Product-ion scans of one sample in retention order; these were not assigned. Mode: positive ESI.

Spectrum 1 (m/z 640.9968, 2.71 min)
# Large (> 20 %)
447.9514, 503.1141, 540.0067, 563.0074, 602.0157, 603.0215, 640.9950
# Small (≤ 20 %)
162.0556, 204.1130, 212.9373, 229.9196, 235.9295, 265.9496, 307.9647, 388.0112, 388.2283, 451.2290, 525.8401, 546.1078, 556.0383, 577.5357, 617.9640

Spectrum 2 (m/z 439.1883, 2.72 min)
# Large (> 20 %)
147.0425, 201.0596, 203.1191, 204.1033, 206.1206, 256.0644, 292.2104, 323.0905, 422.1612, 439.1926
# Small (≤ 20 %)
120.0872, 149.0543, 221.1310, 235.0785, 245.1494, 251.0748, 264.0787, 275.1762, 299.0999, 320.9571, 421.2037, 421.3579

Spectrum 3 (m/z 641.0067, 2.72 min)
# Large (> 20 %)
204.9814, 373.9635, 601.9739, 602.0204, 617.9594, 641.0067
# Small (≤ 20 %)
159.0694, 165.9359, 210.0895, 305.0395, 329.9642, 336.9443, 348.1552, 393.9719, 424.4896, 428.2671, 481.6732, 543.9238, 549.0779, 603.0193, 630.8196, 632.9939

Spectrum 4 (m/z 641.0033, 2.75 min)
# Large (> 20 %)
325.1808, 540.0092, 602.0267, 641.0053
# Small (≤ 20 %)
214.1657, 232.9166, 248.0318, 272.0248, 277.0043, 279.1260, 285.0585, 403.4541, 423.0650, 435.9864, 444.9978, 468.0824, 470.2236, 502.4432, 519.0735, 573.6210, 595.1485, 603.0309

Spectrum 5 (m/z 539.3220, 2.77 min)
# Large (> 20 %)
147.0442, 206.1196, 539.3229
# Small (≤ 20 %)
121.0553, 136.0795, 154.1404, 159.0710, 159.0915, 171.1496, 185.0530, 231.0829, 277.1913, 303.8639, 365.0325, 393.2831, 394.7348, 397.4133, 403.0501, 403.8530, 448.9922, 532.1387, 536.2551

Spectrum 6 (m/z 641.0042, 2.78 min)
# Large (> 20 %)
585.2858, 602.0214, 640.9982
# Small (≤ 20 %)
116.0678, 197.1329, 218.1008, 226.1199, 287.9472, 343.1966, 363.7235, 509.1700, 556.2449, 562.0081, 572.0009, 581.9807, 584.0171, 603.0441, 615.1220, 617.9592, 621.3148, 622.0209, 638.5781

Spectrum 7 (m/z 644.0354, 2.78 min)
# Large (> 20 %)
602.0275, 641.0067, 641.5024
# Small (≤ 20 %)
124.0724, 216.1404, 325.1837, 343.1913, 351.0707, 417.9789, 521.0346, 543.0702, 554.2307, 557.2111, 586.8410, 598.2761, 603.0211, 603.9280, 605.0273, 621.9550, 622.0222, 642.3938, 642.4351

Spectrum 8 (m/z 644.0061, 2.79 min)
# Large (> 20 %)
644.0086
# Small (≤ 20 %)
208.9783, 214.1569, 216.9472, 223.0475, 236.0002, 353.9612, 428.0186, 484.4187, 538.0052, 559.1520, 582.0317, 597.9584, 602.0225, 602.9601, 622.0224, 631.0062, 641.0139, 641.5078, 642.0074, 642.2790, 642.3860

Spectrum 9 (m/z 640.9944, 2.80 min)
# Large (> 20 %)
602.0256, 622.0327, 641.0007
# Small (≤ 20 %)
136.0414, 152.0776, 186.0795, 263.1375, 274.9939, 295.1636, 313.1703, 363.2539, 393.9751, 448.7027, 455.9906, 462.1458, 474.0633, 519.0663, 582.0240, 584.8760, 592.6169, 622.3277, 637.7925

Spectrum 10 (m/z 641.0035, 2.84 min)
# Large (> 20 %)
185.9477, 298.1934, 377.1133, 395.0583, 483.4855, 487.6519, 535.7574, 562.0072, 582.0146, 602.0139, 639.3132, 641.0035
# Small (≤ 20 %)
185.1264, 204.0866, 307.1293, 399.9458, 412.8883, 423.1798, 520.0052, 548.6966, 554.9603, 600.4108

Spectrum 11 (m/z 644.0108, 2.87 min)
# Large (> 20 %)
641.0041, 644.0095
# Small (≤ 20 %)
169.9556, 195.0618, 298.7963, 328.9989, 330.1063, 333.0923, 405.6801, 413.9063, 424.0384, 431.0220, 484.1348, 515.4887, 520.0100, 540.3060, 585.4355, 596.8538, 602.0247, 622.0311, 637.6277, 641.5095

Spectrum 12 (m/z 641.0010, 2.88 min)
# Large (> 20 %)
602.0195, 603.0114, 641.0012
# Small (≤ 20 %)
103.0273, 159.1120, 214.0825, 235.0678, 247.9382, 253.1559, 263.1378, 285.9505, 311.0028, 314.1681, 332.1275, 350.8868, 469.8178, 473.0909, 492.3827, 508.2227, 582.0098, 622.0378, 638.0058

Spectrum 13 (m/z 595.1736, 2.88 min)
# Large (> 20 %)
287.0558, 288.0524
# Small (≤ 20 %)
103.0368, 133.1045, 229.2197, 271.9758, 347.0526, 364.2256, 394.3779, 430.2680, 432.1336, 439.0170, 449.0958, 451.1175, 474.6615, 508.1135, 523.1357, 531.6314, 537.9962, 544.2521, 546.9337, 593.2596

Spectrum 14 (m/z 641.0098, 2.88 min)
# Large (> 20 %)
582.0166, 602.0162, 622.0237, 641.0061
# Small (≤ 20 %)
120.9963, 145.0193, 227.9973, 231.9329, 289.9453, 305.9579, 371.9644, 398.9865, 413.2983, 415.9640, 456.6565, 468.0778, 486.7188, 537.1309, 562.0054, 582.9971, 637.9609, 638.5409

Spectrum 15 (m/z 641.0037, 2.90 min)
# Large (> 20 %)
602.0191, 622.0267, 641.0002
# Small (≤ 20 %)
137.9994, 154.0663, 170.8761, 175.9370, 264.0190, 336.9648, 406.3167, 430.4658, 508.8188, 521.9961, 522.9510, 540.0030, 542.0073, 550.5831, 558.9661, 601.9812, 603.0277, 616.1293, 620.2144

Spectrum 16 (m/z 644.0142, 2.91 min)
# Large (> 20 %)
644.0098
# Small (≤ 20 %)
193.0451, 246.9156, 299.1237, 324.9517, 373.9596, 393.9359, 428.1841, 469.1441, 491.4469, 564.7913, 570.5418, 577.6251, 596.9002, 600.9899, 601.4910, 602.0182, 603.0296, 612.2366, 622.0265, 641.0024, 641.5121

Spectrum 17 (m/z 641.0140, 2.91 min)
# Large (> 20 %)
110.0683, 153.1388, 157.1000, 215.1446, 246.9233, 267.0514, 271.9136, 325.1600, 371.9173, 393.9688, 401.1591, 406.0923, 412.8435, 517.9926, 519.0091, 562.0183, 577.9595, 582.0207, 602.0260, 604.0183, 606.5126, 622.0306

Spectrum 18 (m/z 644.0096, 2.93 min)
# Large (> 20 %)
641.0034, 644.0083
# Small (≤ 20 %)
131.9611, 167.0707, 285.9498, 390.9492, 406.1756, 413.8771, 447.4578, 473.1604, 481.2706, 504.9586, 519.9850, 536.8698, 540.0046, 545.0803, 568.0570, 594.9673, 602.0248, 603.0443, 627.2650, 641.5051

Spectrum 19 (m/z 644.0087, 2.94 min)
# Large (> 20 %)
644.0104
# Small (≤ 20 %)
236.1384, 307.7693, 310.0343, 313.9507, 398.1880, 455.9841, 468.9263, 471.0416, 506.7014, 518.0070, 520.0003, 557.8596, 566.2413, 602.0241, 602.0818, 604.0262, 641.0027, 641.2941, 641.5077, 641.8461, 641.9914

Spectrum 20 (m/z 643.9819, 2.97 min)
# Large (> 20 %)
158.0858, 160.1128, 183.1416, 218.9763, 229.1573, 289.1318, 339.1847, 378.0408, 405.4478, 406.6818, 429.0834, 440.2103, 494.2994, 501.0198, 578.5718, 584.2685, 601.9839, 602.0237, 622.0230, 637.9530, 641.0082, 641.5015

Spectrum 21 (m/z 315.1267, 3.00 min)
# Large (> 20 %)
149.0587
# Small (≤ 20 %)
106.0377, 135.1161, 136.0032, 150.0634, 151.0610, 156.0744, 169.9311, 177.0070, 195.0163, 240.1270, 242.0876, 248.0047, 262.9392, 275.1493, 280.2224, 284.0448, 285.1844, 303.0929, 306.1570, 308.0002, 313.2143

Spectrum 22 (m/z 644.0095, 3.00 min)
# Large (> 20 %)
644.0109
# Small (≤ 20 %)
125.9864, 185.0927, 288.9285, 329.0009, 351.2144, 393.9831, 394.0273, 401.2486, 479.1210, 515.9255, 524.1418, 582.0062, 589.2768, 602.0223, 605.2552, 621.9884, 631.4924, 640.7789, 640.9329, 641.0031, 642.0028

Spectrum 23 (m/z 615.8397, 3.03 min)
# Large (> 20 %)
125.9888, 210.9205, 227.9254, 228.9104, 243.9398, 245.9378, 246.9207, 247.9346, 267.9409, 274.9343, 287.9465, 289.9423, 290.9256, 309.9622, 331.9513, 349.9630, 351.9570, 393.9753, 475.9940, 477.9926, 540.0054, 615.8339

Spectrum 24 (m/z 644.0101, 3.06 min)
# Large (> 20 %)
644.0140
# Small (≤ 20 %)
229.1591, 252.9326, 287.9520, 349.3057, 399.0548, 414.3694, 421.0370, 427.9823, 459.1552, 496.9794, 499.0373, 507.1107, 534.9217, 544.8065, 568.9962, 582.0215, 602.0244, 622.0208, 637.9990, 641.0046, 641.5003

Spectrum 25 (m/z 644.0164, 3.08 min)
# Large (> 20 %)
641.0021, 644.0116
# Small (≤ 20 %)
200.1483, 229.0849, 262.8896, 282.9800, 288.0403, 393.9389, 454.9268, 454.9879, 455.9663, 470.4796, 482.9596, 505.7480, 521.9113, 589.3998, 599.9758, 602.0175, 624.3048, 635.6204, 641.5082, 642.0273

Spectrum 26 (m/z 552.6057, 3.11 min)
# Large (> 20 %)
242.0963, 251.0988
# Small (≤ 20 %)
264.9861, 266.1569, 316.0688, 328.0627, 388.0327, 445.0566, 462.4637, 478.2880, 484.1943, 487.2078, 487.5455, 489.1583, 492.0375, 493.4232, 520.3416, 549.0741, 549.7722, 549.9937, 550.1122, 550.3221

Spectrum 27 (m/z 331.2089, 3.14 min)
# Large (> 20 %)
149.0582, 331.2088
# Small (≤ 20 %)
91.0514, 95.0728, 105.0321, 137.0991, 170.1270, 177.0119, 195.0149, 199.1059, 199.1479, 208.1329, 237.0261, 265.1507, 265.9665, 280.1918, 284.9580, 301.0669, 301.1321, 314.8954, 323.6611, 329.1930

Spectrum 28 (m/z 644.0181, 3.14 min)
# Large (> 20 %)
243.1750, 593.1975, 602.0228, 603.0259, 612.2626, 641.0061, 641.2750, 641.4993, 642.0152, 642.5115
# Small (≤ 20 %)
86.0958, 127.0834, 184.0832, 196.8752, 269.9403, 273.9161, 290.8629, 291.0020, 392.7969, 455.9766, 538.0128, 621.9683

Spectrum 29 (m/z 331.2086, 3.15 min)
# Large (> 20 %)
331.2097
# Small (≤ 20 %)
95.0488, 107.0860, 109.0822, 110.0724, 118.0850, 129.1060, 138.9929, 144.0920, 149.0575, 175.1499, 176.9060, 206.1194, 212.9273, 213.0987, 236.8680, 253.0335, 271.1115, 290.1168, 293.1335, 319.0213, 329.1985

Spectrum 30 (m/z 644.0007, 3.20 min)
# Large (> 20 %)
644.0095
# Small (≤ 20 %)
125.9888, 185.1655, 209.0407, 211.1444, 225.1660, 229.1612, 265.9420, 313.9640, 343.1921, 373.9653, 404.0348, 562.5621, 573.9019, 602.0241, 603.0389, 607.3117, 624.0599, 632.8156, 641.0023, 641.4909, 642.4947

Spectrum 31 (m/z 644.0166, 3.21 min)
# Large (> 20 %)
644.0110
# Small (≤ 20 %)
157.0157, 185.1160, 187.1406, 285.1292, 309.9922, 371.8619, 380.8739, 433.4990, 463.0802, 501.2437, 506.2946, 526.2427, 540.0134, 540.7311, 548.1196, 553.5532, 573.1492, 582.0178, 602.0299, 641.0069, 642.0596

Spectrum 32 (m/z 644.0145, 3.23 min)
# Large (> 20 %)
644.0111
# Small (≤ 20 %)
133.0936, 183.0618, 216.9263, 238.0210, 281.3434, 331.9610, 496.9781, 506.1154, 532.2955, 541.9975, 547.4851, 554.0269, 582.0137, 602.0276, 603.0292, 604.6368, 622.0200, 637.3043, 641.0160, 641.4977, 641.8080

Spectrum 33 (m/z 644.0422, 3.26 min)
# Large (> 20 %)
106.0353, 148.0489, 308.1950, 349.0781, 357.2480, 556.9664, 564.1008, 598.0597, 602.0264, 603.0226, 622.0217, 637.9823, 639.9570, 641.0130, 641.5098, 641.9876
# Small (≤ 20 %)
415.8503, 428.1640, 517.9568, 555.3954, 572.9185, 580.2990

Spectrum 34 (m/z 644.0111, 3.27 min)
# Large (> 20 %)
641.0031, 644.0088
# Small (≤ 20 %)
166.1203, 170.9897, 212.0715, 300.0036, 310.2193, 319.0193, 370.0533, 439.0169, 444.0008, 451.4619, 489.1711, 602.0280, 603.0192, 622.0422, 623.0292, 637.9728, 641.3010, 641.5065, 642.0162, 642.3517

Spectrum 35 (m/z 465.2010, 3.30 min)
# Large (> 20 %)
344.1708, 465.2031
# Small (≤ 20 %)
136.0741, 137.0106, 151.0689, 170.9186, 229.0022, 245.9201, 253.1572, 259.1186, 270.0979, 289.0924, 289.1466, 334.1480, 334.1878, 359.2134, 402.9905, 413.2212, 423.0139, 426.2287, 429.2654, 462.1687

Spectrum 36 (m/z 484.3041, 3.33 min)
# Large (> 20 %)
484.3015
# Small (≤ 20 %)
141.0361, 147.0426, 152.9856, 156.0783, 168.0793, 170.1048, 177.0855, 180.1075, 223.1555, 236.0878, 243.0444, 255.1335, 263.0444, 303.1781, 339.0765, 426.0363, 443.0789, 451.3311, 453.9620, 457.7856, 473.2494

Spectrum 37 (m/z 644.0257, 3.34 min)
# Large (> 20 %)
396.6532, 525.7833, 540.0068, 581.9848, 582.0220, 602.0203, 622.0278, 640.9996, 641.0587, 641.5076, 641.9998
# Small (≤ 20 %)
204.0694, 257.9987, 265.0499, 269.9237, 272.9362, 337.2080, 523.0973, 557.4962, 639.9648, 641.3370, 641.7795

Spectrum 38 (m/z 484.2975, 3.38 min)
# Large (> 20 %)
110.0710, 439.3098, 484.3020
# Small (≤ 20 %)
105.0324, 147.0294, 151.0291, 156.0769, 168.0666, 194.1675, 217.1192, 267.1599, 274.9157, 315.1414, 338.2136, 338.2545, 341.0559, 345.0826, 365.7768, 418.8571, 475.4774, 481.2024, 482.2441

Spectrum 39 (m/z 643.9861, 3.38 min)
# Large (> 20 %)
145.0238, 180.1133, 186.9652, 197.1470, 245.9393, 299.9786, 303.9557, 318.9965, 355.0041, 367.9751, 398.1893, 463.2527, 469.5753, 472.5483, 485.1890, 539.7700, 556.6826, 602.0241, 621.9625, 622.0265, 641.0090, 641.5143

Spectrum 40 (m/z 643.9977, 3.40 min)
# Large (> 20 %)
602.0217, 640.9976, 641.4987
# Small (≤ 20 %)
107.0481, 128.1097, 170.1647, 177.0459, 202.0967, 229.1566, 239.7614, 307.9520, 336.1326, 357.1241, 391.9786, 456.0019, 516.1637, 531.2390, 556.9926, 568.2556, 601.9695, 641.2802, 642.0176

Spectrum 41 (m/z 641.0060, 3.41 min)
# Large (> 20 %)
115.0044, 160.0971, 190.9713, 227.9704, 266.9536, 286.0595, 314.8904, 328.1248, 336.1346, 371.0766, 480.0034, 483.3147, 495.2474, 541.0244, 550.0876, 553.1765, 562.0120, 596.9739, 597.7892, 602.0112, 638.3297, 641.0012

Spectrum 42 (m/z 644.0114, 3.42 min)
# Large (> 20 %)
641.0045, 644.0108
# Small (≤ 20 %)
148.9754, 178.1425, 300.0952, 309.1411, 347.0833, 357.2119, 369.7792, 375.9638, 448.2824, 448.9948, 451.9307, 455.9901, 476.3644, 477.9924, 498.9726, 602.0195, 641.4264, 641.5059, 642.0048, 642.3778

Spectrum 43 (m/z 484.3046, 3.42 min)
# Large (> 20 %)
484.3048
# Small (≤ 20 %)
126.0219, 158.9936, 172.9558, 183.1478, 190.1267, 206.9283, 209.0096, 215.0283, 240.0872, 337.0979, 392.0823, 403.0544, 420.2864, 435.6651, 440.3129, 445.6566, 464.8763, 466.2896, 467.2951, 475.6555, 482.1961

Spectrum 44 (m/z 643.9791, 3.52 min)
# Large (> 20 %)
582.0244, 602.0219, 640.9987, 641.3167
# Small (≤ 20 %)
86.0934, 95.0838, 140.9984, 152.8875, 161.0954, 212.1393, 290.9325, 422.9499, 441.1335, 463.4478, 477.0019, 515.9357, 543.0168, 561.9922, 622.0202, 638.1205, 641.3500, 641.9523

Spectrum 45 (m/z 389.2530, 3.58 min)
# Large (> 20 %)
389.2503
# Small (≤ 20 %)
99.1010, 140.0668, 146.9062, 165.0366, 237.0005, 240.9381, 241.9381, 246.9212, 247.9391, 256.9178, 299.1371, 310.1035, 312.9994, 324.0453, 337.9736, 349.0117, 356.4420, 360.0071, 387.1676, 387.2349, 387.2722

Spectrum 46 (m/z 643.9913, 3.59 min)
# Large (> 20 %)
368.1995, 458.2192, 641.0040, 641.5040
# Small (≤ 20 %)
110.0723, 201.1282, 343.1688, 402.0357, 414.9368, 489.2094, 496.0429, 514.0439, 515.6678, 544.2114, 561.1874, 563.4689, 602.0442, 628.1086, 636.8379, 636.9397, 640.6052, 642.0146

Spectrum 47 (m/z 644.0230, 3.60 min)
# Large (> 20 %)
279.0997, 285.9385, 602.0274, 641.0061, 641.5001
# Small (≤ 20 %)
86.0973, 99.0418, 167.0473, 169.0196, 194.9291, 212.0526, 247.9355, 360.4444, 376.1187, 419.1108, 458.2306, 517.1533, 542.0047, 542.9886, 559.6558, 617.9585, 622.0152

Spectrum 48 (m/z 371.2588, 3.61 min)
# Large (> 20 %)
145.1018, 168.0024, 181.1064, 225.1587, 228.8410, 235.0589, 245.9344, 247.9382, 256.8957, 267.9534, 327.0857, 328.9962, 330.0064, 332.0437, 348.0049, 348.7468, 348.8954, 349.0045, 353.2473, 354.2657, 358.0048, 371.2630

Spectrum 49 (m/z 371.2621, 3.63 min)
# Large (> 20 %)
86.0991, 133.0972, 138.9946, 157.0509, 176.9624, 185.1639, 247.9337, 258.0516, 297.9896, 311.9493, 314.0507, 322.0528, 327.9992, 330.9554, 333.1917, 339.0066, 341.2350, 349.0084, 351.0061, 357.7123, 358.0109, 360.0133

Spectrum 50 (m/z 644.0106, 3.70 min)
# Large (> 20 %)
644.0109
# Small (≤ 20 %)
167.0872, 167.1145, 170.9422, 177.0516, 229.1547, 308.0721, 368.9280, 373.9682, 444.7067, 450.0266, 561.9962, 569.7582, 582.0291, 589.6965, 590.2627, 602.0278, 635.8561, 640.8777, 641.0018, 641.5114, 642.3321

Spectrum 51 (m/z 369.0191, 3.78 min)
# Large (> 20 %)
131.0471, 191.0748, 196.9220, 213.2003, 237.1536, 240.1402, 243.9884, 247.9362, 248.8714, 260.1987, 298.7146, 300.0838, 306.9985, 313.9482, 321.0131, 329.9847, 338.9992, 346.0557, 348.7281, 349.0089, 353.2538, 360.0100

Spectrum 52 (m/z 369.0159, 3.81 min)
# Large (> 20 %)
105.0729, 122.0615, 130.0392, 135.1173, 165.9619, 183.9549, 193.1302, 197.1517, 247.9331, 263.9501, 275.9527, 276.9960, 284.8886, 296.8898, 297.9944, 312.1002, 312.9447, 338.9958, 341.2594, 349.0023, 360.0195, 365.9686

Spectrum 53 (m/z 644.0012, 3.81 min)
# Large (> 20 %)
644.0093
# Small (≤ 20 %)
109.0998, 137.0561, 173.0302, 272.9144, 273.0179, 299.2383, 301.1674, 351.0318, 495.9516, 496.0383, 510.1880, 512.6788, 533.7161, 565.2709, 602.0214, 603.0117, 622.0238, 640.9951, 641.3709, 641.5197, 642.2443

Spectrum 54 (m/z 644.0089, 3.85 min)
# Large (> 20 %)
602.0237, 644.0101
# Small (≤ 20 %)
178.0222, 185.0975, 213.1245, 263.1042, 267.1161, 289.1247, 371.9690, 414.1707, 435.1380, 475.0054, 480.8774, 521.9893, 538.0159, 542.0105, 572.0101, 593.0797, 624.8240, 641.0036, 641.1292, 641.5243

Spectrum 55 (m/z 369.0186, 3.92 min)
# Large (> 20 %)
91.0536, 97.9909, 137.1046, 168.9697, 185.0427, 233.9710, 235.1315, 247.9351, 252.1010, 266.9605, 270.9054, 290.8971, 292.9515, 297.6881, 314.9535, 323.3856, 340.0088, 348.6906, 348.7177, 349.0034, 358.0115, 360.0093

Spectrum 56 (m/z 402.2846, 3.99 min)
# Large (> 20 %)
402.2842
# Small (≤ 20 %)
81.0680, 93.0698, 101.0079, 101.1094, 133.9769, 137.1344, 157.9537, 162.0306, 177.0184, 247.9337, 269.9327, 275.0779, 286.9511, 325.1970, 336.9858, 346.9984, 357.1680, 361.0873, 367.0118, 371.0361, 393.9575

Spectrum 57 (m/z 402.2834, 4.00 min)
# Large (> 20 %)
402.2846
# Small (≤ 20 %)
85.0242, 125.0330, 127.1268, 212.1019, 214.1437, 285.1775, 307.3409, 312.3141, 325.2116, 364.2333, 366.1006, 366.9972, 373.9724, 381.7235, 382.0028, 387.0134, 400.0791, 400.2170, 400.2619, 400.3117, 400.7128

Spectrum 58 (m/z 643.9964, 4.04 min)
# Large (> 20 %)
129.1030, 180.0761, 255.0349, 282.1462, 409.2389, 465.4337, 508.2020, 553.1479, 556.9895, 582.0162, 602.0182, 603.0345, 622.0259, 641.0101, 641.2516, 641.5061, 642.0102
# Small (≤ 20 %)
215.1809, 247.9734, 418.1754, 508.8847, 560.6273

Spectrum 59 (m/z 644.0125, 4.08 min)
# Large (> 20 %)
644.0122
# Small (≤ 20 %)
218.0866, 238.1232, 247.1726, 247.9278, 262.9945, 291.9233, 316.9425, 322.0818, 352.9442, 412.1134, 429.1046, 433.3501, 435.9867, 486.1829, 531.0076, 544.1518, 602.0209, 603.0086, 604.4954, 625.1548, 641.0126

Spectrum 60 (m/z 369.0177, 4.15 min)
# Large (> 20 %)
154.9328, 188.9554, 201.9718, 212.9140, 247.9245, 247.9529, 263.0840, 267.9485, 287.9465, 288.9357, 291.1407, 324.2009, 328.7220, 339.0084, 341.0092, 348.0087, 348.6850, 348.7294, 349.9997, 352.1835, 359.2340, 367.1800

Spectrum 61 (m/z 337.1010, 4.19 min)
# Large (> 20 %)
337.1056
# Small (≤ 20 %)
100.9934, 123.0840, 130.0607, 134.9224, 135.0420, 195.1107, 203.0544, 214.9241, 228.0382, 230.8968, 232.9682, 237.1928, 247.9271, 250.9187, 267.1465, 295.0501, 310.8376, 317.2050, 323.9844, 324.1589, 335.1585

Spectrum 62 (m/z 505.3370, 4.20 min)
# Large (> 20 %)
133.0873, 505.3354
# Small (≤ 20 %)
89.0584, 124.0798, 136.0714, 142.0893, 157.0977, 173.1449, 221.1315, 258.9359, 271.1750, 318.9370, 335.1716, 387.4429, 427.2068, 450.9035, 458.0191, 460.0530, 467.1638, 503.2651, 503.3532, 503.5031

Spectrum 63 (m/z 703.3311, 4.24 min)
# Large (> 20 %)
453.1721, 456.1802, 644.0042, 701.3167
# Small (≤ 20 %)
293.2194, 322.1354, 381.1389, 382.1477, 383.1546, 399.1794, 454.1676, 454.1955, 455.1750, 528.6283, 555.4938, 561.9897, 576.2264, 578.2556, 579.2795, 604.6946, 643.9316, 645.0232

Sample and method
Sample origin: Homo sapiens
Acquired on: impact
Sample: material: feces; extract: ethanol-water (9:1); method: C18 reverse phase, ESI positive, Maxis Impact HD; clinical group: healthy; time: day 6
Data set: Malawi Legume Study
Keywords: Stool, metabolomics
